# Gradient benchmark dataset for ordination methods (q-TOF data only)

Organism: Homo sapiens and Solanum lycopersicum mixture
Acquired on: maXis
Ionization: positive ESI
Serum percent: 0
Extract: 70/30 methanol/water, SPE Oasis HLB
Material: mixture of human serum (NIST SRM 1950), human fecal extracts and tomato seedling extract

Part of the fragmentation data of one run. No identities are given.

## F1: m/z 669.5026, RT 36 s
109.102 42
415.987 62
478.987 47
540.008 93
541.016 58
542.008 46
558.016 80
601.980 61
602.025 273
621.919 42
622.029 999
623.037 217
624.044 48

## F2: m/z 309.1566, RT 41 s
129.027 102
151.039 82
181.050 921
192.044 61
216.040 70
220.038 66
225.077 623
226.075 120
231.066 488
232.063 112
242.058 61
259.027 94
259.058 65
260.071 162
271.095 66
275.091 999
276.092 131
291.064 77

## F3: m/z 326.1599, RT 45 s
104.992 47
107.052 165
109.053 81
123.047 47
148.060 616
149.064 103
151.994 54
160.062 64
176.086 48
180.103 57
202.110 73
204.126 98
220.121 999
221.123 217
251.072 77
260.051 50
279.112 71
294.058 57

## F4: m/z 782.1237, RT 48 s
144.080 999
145.084 107
161.106 63
622.029 264

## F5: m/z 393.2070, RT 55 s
139.034 24
149.022 59
153.014 69
165.060 58
179.035 45
201.887 23
209.044 23
223.061 167
224.062 38
229.919 26
247.058 37
309.132 26
345.186 25
373.958 26
390.177 23
393.208 999

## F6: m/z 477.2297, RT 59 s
104.052 40
136.078 49
221.084 119
477.232 999

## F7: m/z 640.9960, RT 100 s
123.997 57
125.992 61
228.974 54
455.987 71
457.980 61
518.013 97
538.036 62
539.999 52
541.995 67
562.009 139
582.019 126
601.949 81
602.022 999
603.025 273
619.966 82
621.314 67
628.740 52
637.977 84

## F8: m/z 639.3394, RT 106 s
110.095 83
150.092 118
191.165 76
219.148 222
222.111 529
223.114 76
291.176 121
293.185 224
294.190 89
337.205 93
440.263 83
457.277 117
517.997 91
542.021 90
602.023 999
603.029 128
619.959 77
639.336 191

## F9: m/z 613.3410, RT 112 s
149.021 10
153.088 13
187.106 14
189.094 10
219.067 12
287.071 9
337.207 11
552.259 9
610.363 10
613.338 999

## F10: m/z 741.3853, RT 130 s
128.074 13
147.045 19
181.044 13
622.026 33
741.388 999

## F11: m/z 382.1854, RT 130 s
89.058 519
115.958 899
161.053 579
229.101 833
230.076 586
247.945 913
258.065 526
311.182 999
322.211 546
339.217 659
357.229 526

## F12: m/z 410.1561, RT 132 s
242.079 92
254.076 80
259.084 52
260.091 61
267.058 42
267.090 67
272.092 209
273.099 57
285.097 170
286.102 73
302.114 54
339.216 100
374.084 43
374.133 150
392.096 67
392.150 408
393.149 191
410.157 999

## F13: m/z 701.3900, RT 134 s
177.055 14
184.988 12
187.076 13
337.203 12
393.149 14
478.083 12
543.001 12
622.036 36
644.002 22
701.394 999

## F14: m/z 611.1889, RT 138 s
145.029 43
153.017 159
171.029 55
177.057 189
179.032 84
195.033 118
263.055 117
264.063 43
303.085 999
304.087 325
305.094 81
315.086 46
321.218 54
335.167 69
338.200 45
371.073 50
395.110 45
608.307 46

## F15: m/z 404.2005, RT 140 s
133.975 385
195.118 376
245.933 380
251.072 390
252.090 414
277.069 457
287.948 371
321.210 376
337.211 442
339.218 690
340.217 395
347.219 461
391.196 428
404.198 999

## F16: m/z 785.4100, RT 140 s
207.035 12
271.019 15
331.083 245
332.084 52
495.141 16
508.080 13
621.995 13
785.413 999

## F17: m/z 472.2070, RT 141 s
110.068 85
133.062 45
178.097 428
184.110 84
196.108 999
197.082 41
197.109 53
251.082 44
299.102 46
472.209 122

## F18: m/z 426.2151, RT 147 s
89.062 126
99.044 145
156.049 108
180.101 999
241.100 134
251.088 210
290.116 141
303.113 130
303.148 112
321.118 144
391.189 219
423.712 174
424.189 108
426.209 440

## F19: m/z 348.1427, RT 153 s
107.051 212
136.061 999
137.044 54
143.093 44
148.066 75
154.049 50
242.102 253
243.941 54
247.139 45
247.935 57
255.109 42
339.226 43

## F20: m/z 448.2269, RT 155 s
99.046 326
100.969 203
107.047 301
107.083 193
163.044 279
170.066 191
189.042 228
281.095 189
339.224 252
349.184 556
392.193 218
394.195 287
437.237 255
448.228 999

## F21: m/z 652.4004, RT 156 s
120.079 83
129.100 94
147.040 64
169.133 90
179.112 68
255.209 480
435.278 225
436.272 73
545.345 171
565.171 69
574.374 279
592.383 999
593.383 420
594.380 114
602.018 71
622.033 114
634.394 210
652.409 450

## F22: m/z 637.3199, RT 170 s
343.163 391
344.171 999
345.175 182
469.255 112
470.265 56
512.238 91
637.320 234

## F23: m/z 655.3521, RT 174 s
89.060 153
99.045 69
120.082 83
133.084 143
181.042 60
217.104 155
261.132 127
287.147 62
349.181 82
393.189 99
419.215 63
437.231 168
481.262 179
652.337 137
652.849 145
653.336 102
653.822 66
655.346 999

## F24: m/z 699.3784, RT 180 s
89.063 78
133.084 126
155.066 139
199.088 89
217.100 128
261.128 88
305.150 101
349.184 125
375.203 80
393.208 116
437.230 134
525.292 127
565.289 78
616.312 82
696.363 284
696.868 119
697.320 79
699.375 999

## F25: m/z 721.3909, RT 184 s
133.084 210
137.054 90
181.044 67
199.094 70
214.084 79
261.126 66
305.155 86
349.187 118
375.194 76
437.216 104
438.236 108
481.261 102
525.277 176
526.287 88
718.383 219
718.891 82
719.376 126
721.394 999

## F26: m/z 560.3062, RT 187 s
89.056 43
133.087 88
177.111 76
180.101 52
557.295 58
557.805 60
558.374 999
560.309 690

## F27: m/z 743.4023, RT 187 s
89.062 140
133.086 183
159.088 81
181.055 59
261.126 115
305.157 83
313.154 101
337.205 59
343.160 104
349.183 113
393.207 202
437.223 101
481.257 119
569.316 81
740.392 112
740.891 83
741.393 135
743.402 999

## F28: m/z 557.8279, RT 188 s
103.023 269
123.039 435
133.084 999
137.060 504
144.078 558
163.077 362
173.132 339
177.111 339
180.103 554
187.046 269
209.112 312
229.079 335
245.065 299
277.088 275
377.141 465
391.188 295
398.339 395
556.302 524

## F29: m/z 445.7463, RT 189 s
98.096 52
398.340 999
399.343 309
400.350 66
430.330 559
431.332 44
445.745 573

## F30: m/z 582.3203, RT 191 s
133.085 82
144.075 28
161.120 16
177.111 54
221.139 28
255.210 16
256.216 25
284.094 17
381.212 16
398.340 68
558.008 30
561.396 28
579.315 43
579.405 133
579.814 22
580.315 15
580.407 44
582.320 999
